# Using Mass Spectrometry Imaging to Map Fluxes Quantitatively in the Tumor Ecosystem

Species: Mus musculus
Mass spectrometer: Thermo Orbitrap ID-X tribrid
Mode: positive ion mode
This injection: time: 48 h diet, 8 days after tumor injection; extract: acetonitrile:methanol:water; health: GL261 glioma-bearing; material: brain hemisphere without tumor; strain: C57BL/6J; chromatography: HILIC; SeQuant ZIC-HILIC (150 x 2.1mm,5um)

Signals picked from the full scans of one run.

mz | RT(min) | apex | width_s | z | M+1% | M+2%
354.908 | 12.57 | 5.3e3 | 49 | - | - | -
128.071 | 12.57 | 4.6e3 | 27 | - | - | -
111.092 | 12.57 | 4.5e3 | 33 | - | - | -
128.953 | 12.57 | 4.3e3 | 12 | - | - | -
279.960 | 12.57 | 4.0e3 | 105 | - | - | -
155.070 | 12.57 | 3.8e3 | 76 | - | - | -
656.775 | 12.57 | 3.6e3 | 181 | - | - | -
129.066 | 12.57 | 3.4e3 | 126 | - | - | -
100.112 | 12.57 | 3.3e3 | 14 | - | - | -
239.149 | 12.57 | 2.8e3 | 23 | - | - | -
456.909 | 12.57 | 2.7e3 | 21 | - | - | -
198.124 | 12.57 | 2.6e3 | 29 | - | - | -
454.829 | 12.57 | 2.6e3 | 43 | - | - | -
115.123 | 12.57 | 2.5e3 | 47 | - | - | -
215.094 | 12.57 | 2.4e3 | 37 | - | - | -
259.966 | 12.60 | 1.3e4 | 96 | - | - | -
154.086 | 12.60 | 6.2e3 | 23 | - | - | -
105.055 | 12.60 | 5.5e3 | 25 | - | - | -
173.081 | 12.60 | 5.4e3 | 43 | - | - | -
116.143 | 12.60 | 4.7e3 | 21 | - | - | -
172.116 | 12.60 | 4.6e3 | 76 | - | - | -
110.060 | 12.60 | 4.3e3 | 121 | - | - | -
93.045 | 12.60 | 3.7e3 | 14 | - | - | -
355.954 | 12.60 | 3.6e3 | 55 | - | - | -
204.089 | 12.60 | 2.6e3 | 12 | - | - | -
127.050 | 12.60 | 2.5e3 | 51 | - | - | -
238.935 | 12.60 | 2.4e3 | 21 | - | - | -
352.929 | 12.64 | 2.8e4 | 21 | - | - | -
195.088 | 12.64 | 3.6e3 | 33 | - | - | -
236.149 | 12.64 | 2.5e3 | 51 | - | - | -
311.101 | 12.64 | 2.3e3 | 18 | - | - | -
121.086 | 12.67 | 1.1e4 | 33 | - | - | -
748.827 | 12.67 | 8.7e3 | 138 | - | - | -
103.075 | 12.67 | 7.0e3 | 19 | - | - | -
188.070 | 12.67 | 6.4e3 | 14 | - | - | -
91.054 | 12.67 | 5.4e3 | 8 | - | - | -
240.142 | 12.67 | 5.4e3 | 25 | - | - | -
130.966 | 12.67 | 5.1e3 | 16 | - | - | -
206.154 | 12.67 | 5.0e3 | 37 | - | - | -
111.055 | 12.67 | 5.0e3 | 45 | - | - | -
